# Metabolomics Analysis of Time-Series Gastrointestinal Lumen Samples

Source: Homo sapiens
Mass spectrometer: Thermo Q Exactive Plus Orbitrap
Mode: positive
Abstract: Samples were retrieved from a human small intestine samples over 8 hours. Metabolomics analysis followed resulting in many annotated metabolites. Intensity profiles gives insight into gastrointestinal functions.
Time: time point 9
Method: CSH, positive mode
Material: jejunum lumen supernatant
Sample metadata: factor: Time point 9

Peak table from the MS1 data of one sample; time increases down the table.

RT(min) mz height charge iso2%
0.41 220.0978 1.2e5 - -
0.41 326.1703 1.1e5 - -
0.41 302.3067 1.1e5 - -
0.41 213.1249 1.0e5 - -
0.41 430.9156 6.2e5 - -
0.41 283.1764 5.8e5 - -
0.41 362.9279 5.0e5 - -
0.41 498.9035 4.8e5 - -
0.41 220.1201 4.4e5 - -
0.41 139.0509 4.2e5 - -
0.41 121.0402 4.1e5 - -
0.41 261.1323 3.8e5 - -
0.41 566.8913 3.8e5 - -
0.41 192.1604 3.5e5 - -
0.41 146.0931 3.5e5 - -
0.41 230.1188 3.3e5 - -
0.41 256.1765 3.1e5 - -
0.41 157.0842 2.9e5 - -
0.41 188.0714 2.9e5 - -
0.41 196.0981 2.8e5 - -
0.41 305.1584 2.7e5 - -
0.41 204.1030 2.6e5 - -
0.41 140.0714 2.5e5 - -
0.41 160.0975 2.5e5 - -
0.41 138.0920 2.2e5 - -
0.41 153.0665 2.2e5 - -
0.41 224.1290 2.1e5 - -
0.41 202.1812 2.1e5 - -
0.41 134.1182 2.1e5 - -
0.41 129.1028 2.0e5 - -
0.41 199.1085 2.0e5 - -
0.41 234.1357 1.9e5 - -
0.41 269.1148 1.9e5 - -
0.41 184.1340 1.9e5 - -
0.41 158.1547 1.8e5 - -
0.41 432.2821 1.8e5 - -
0.41 261.1123 1.7e5 - -
0.41 222.1137 1.7e5 - -
0.41 208.0977 1.6e5 - -
0.41 196.1559 1.6e5 - -
0.41 252.1589 1.6e5 - -
0.41 266.1399 1.5e5 - -
0.41 280.1554 1.3e5 - -
0.41 154.0870 1.3e5 - -
0.41 210.1245 1.3e5 - -
0.41 327.2025 1.3e5 - -
0.41 307.0707 1.3e5 - -
0.41 120.0813 1.2e5 - -
0.41 210.1498 1.2e5 - -
0.41 164.1280 1.2e5 - -
0.41 155.1296 1.2e5 - -
0.41 202.1448 1.1e5 - -
0.41 168.1027 1.1e5 - -
0.41 185.1154 1.1e5 - -
0.41 556.8626 1.1e5 - -
0.41 200.1291 1.0e5 - -
0.42 124.0763 4.7e5 - -
0.42 168.1238 3.2e5 - -
0.42 185.1293 3.1e5 - -
0.42 123.0558 2.5e5 - -
0.42 178.1347 2.4e5 - -
0.42 212.1502 2.2e5 - -
0.42 270.9791 1.8e5 - -
0.42 244.0980 1.7e5 - -
0.42 179.1188 1.4e5 - -
0.42 150.0920 1.0e5 - -
0.43 214.1447 3.2e5 - -
0.43 174.0533 1.7e5 - -
0.44 200.0747 5.7e5 - -
0.44 181.0728 4.4e5 - -
0.44 249.1587 2.9e5 - -
0.44 538.2837 2.9e5 - -
0.44 267.1120 1.7e5 - -
0.44 174.1497 1.6e5 - -
0.45 453.3457 6.8e5 1 -
0.45 215.1261 6.6e5 - -
0.45 480.2800 5.1e5 1 -
0.45 462.2694 4.2e5 - -
0.45 226.1423 3.1e5 - -
0.45 210.1109 2.9e5 - -
0.45 285.1114 2.8e5 - -
0.45 301.1640 2.7e5 - -
0.45 239.1189 2.6e5 - -
0.45 299.1272 2.5e5 - -
0.45 340.2607 2.3e5 - -
0.45 225.1110 2.1e5 - -
0.45 288.9235 1.7e5 - -
0.45 146.1546 1.6e5 - -
0.45 324.2276 1.5e5 - -
0.45 481.4022 1.3e5 - -
0.45 137.0967 1.3e5 - -
0.45 158.1183 1.2e5 - -
0.45 492.2814 1.2e5 - -
0.45 311.2068 1.2e5 - -
0.45 208.1553 1.1e5 - -
0.45 209.1295 1.1e5 - -
0.45 284.2081 1.1e5 - -
0.45 295.1168 1.0e5 - -
0.45 169.1231 6.1e5 - -
0.45 170.1183 5.1e5 - -
